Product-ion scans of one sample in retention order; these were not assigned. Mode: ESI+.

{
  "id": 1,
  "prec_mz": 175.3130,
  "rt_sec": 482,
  "x": [109.0608],
  "rel_int": [100]
}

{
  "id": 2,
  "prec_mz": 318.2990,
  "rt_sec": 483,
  "x": [207.0130, 205.1166, 197.1277, 189.1315, 175.0781, 143.9823, 118.0468, 97.1104, 97.1041, 97.0979, 97.0916, 97.0853],
  "rel_int": [86, 83, 56, 100, 42, 77, 14, 17, 48, 71, 50, 15]
}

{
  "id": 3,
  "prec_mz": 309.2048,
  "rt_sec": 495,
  "x": [293.2002, 207.0313, 205.0984, 196.1391, 179.1607, 160.0451, 159.1304, 130.0909, 107.0866, 96.0618, 96.0555, 96.0493, 96.0431],
  "rel_int": [72, 56, 60, 53, 74, 37, 60, 76, 100, 19, 46, 52, 26]
}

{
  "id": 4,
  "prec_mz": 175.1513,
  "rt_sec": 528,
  "x": [155.7199, 100.8509],
  "rel_int": [100, 33]
}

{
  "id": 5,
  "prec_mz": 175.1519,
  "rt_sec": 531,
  "x": [95.1179, 95.1117, 95.1055, 95.0993, 95.0931, 95.0869, 95.0807],
  "rel_int": [8, 17, 29, 65, 100, 71, 18]
}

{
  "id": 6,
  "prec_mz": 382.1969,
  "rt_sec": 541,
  "x": [326.1482, 316.1101, 233.0895, 178.0318, 175.1454, 165.1307, 147.1161, 138.0172, 121.0956, 115.0437, 110.1179, 109.1006, 95.0931, 95.0869],
  "rel_int": [45, 96, 45, 88, 83, 52, 43, 69, 75, 100, 77, 52, 65, 75]
}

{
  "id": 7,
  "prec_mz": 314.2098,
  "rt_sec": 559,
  "x": [244.1456, 177.1431, 163.0642, 149.0715, 145.0741, 138.0470, 135.0856, 124.0771, 123.1168, 121.1026, 105.0654, 105.0393, 97.0666, 97.0603],
  "rel_int": [81, 95, 92, 100, 72, 87, 97, 87, 100, 88, 99, 80, 65, 77]
}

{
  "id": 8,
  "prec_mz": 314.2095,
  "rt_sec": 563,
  "x": [270.3369, 215.9065, 175.1454, 143.9746, 127.0806, 96.0618, 96.0555, 96.0493, 96.0431, 96.0369, 96.0306],
  "rel_int": [83, 68, 77, 97, 64, 17, 26, 57, 100, 95, 39]
}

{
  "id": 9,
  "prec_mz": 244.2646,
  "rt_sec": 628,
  "x": [205.0439, 191.0492, 176.0459, 159.1224, 158.0267, 145.0665, 138.0545, 131.0489, 125.0624, 117.0553, 103.0634],
  "rel_int": [45, 85, 73, 47, 27, 100, 81, 90, 60, 18, 97]
}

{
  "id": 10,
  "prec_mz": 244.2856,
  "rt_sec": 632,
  "x": [205.0894, 191.0316, 173.0336, 146.0626, 145.0665, 136.0544, 119.0981, 117.0965, 117.0690, 115.0506],
  "rel_int": [90, 78, 100, 64, 58, 96, 62, 96, 73, 69]
}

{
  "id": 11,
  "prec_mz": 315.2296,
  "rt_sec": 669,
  "x": [297.3364, 273.2792, 273.0273, 199.1392, 187.0758, 185.1436, 161.1236, 139.9865],
  "rel_int": [28, 20, 56, 97, 100, 67, 64, 78]
}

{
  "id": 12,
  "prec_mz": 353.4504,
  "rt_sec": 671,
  "x": [295.1719, 290.1631, 219.2039, 199.9916, 189.1577, 188.7823, 166.0543, 141.8714, 108.0879, 95.0869, 95.0807, 95.0745, 95.0684, 95.0622],
  "rel_int": [67, 15, 100, 45, 78, 26, 71, 16, 55, 27, 57, 93, 76, 26]
}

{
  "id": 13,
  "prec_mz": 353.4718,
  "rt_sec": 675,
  "x": [256.0267, 226.0266, 224.0259, 223.7978, 223.0383, 222.0246, 221.8259, 176.0712, 159.0103, 157.9788, 147.0930, 119.0981],
  "rel_int": [38, 36, 49, 67, 23, 100, 40, 67, 85, 83, 52, 93]
}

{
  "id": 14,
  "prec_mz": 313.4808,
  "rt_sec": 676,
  "x": [213.0788, 198.7809, 173.0921, 160.0772, 148.1193],
  "rel_int": [100, 38, 95, 22, 55]
}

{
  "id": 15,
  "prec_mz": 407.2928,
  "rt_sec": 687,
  "x": [331.2030, 293.2111, 269.1790, 267.1405, 249.1729, 238.9830, 227.1356, 209.1201, 183.1183, 175.1118, 173.1339, 157.1258, 135.1152, 131.0853],
  "rel_int": [57, 79, 63, 61, 59, 55, 60, 58, 67, 70, 54, 66, 100, 62]
}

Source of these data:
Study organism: Fungi
Mass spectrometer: micrOTOF
Preparation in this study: Crude extracts of fungal pure cultures analysed by UPLC-HR-ESI-MS/MS on a micrOTOF instrument.
This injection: setting: root endosphere of plants, Europe; method: UPLC-HR-ESI-MS/MS micrOTOF; material: crude extract of pure culture
Data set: Metabolomics-based chemotaxonomy of root endophytic fungi - UPLC-HR-ESI-MS/MS dataset
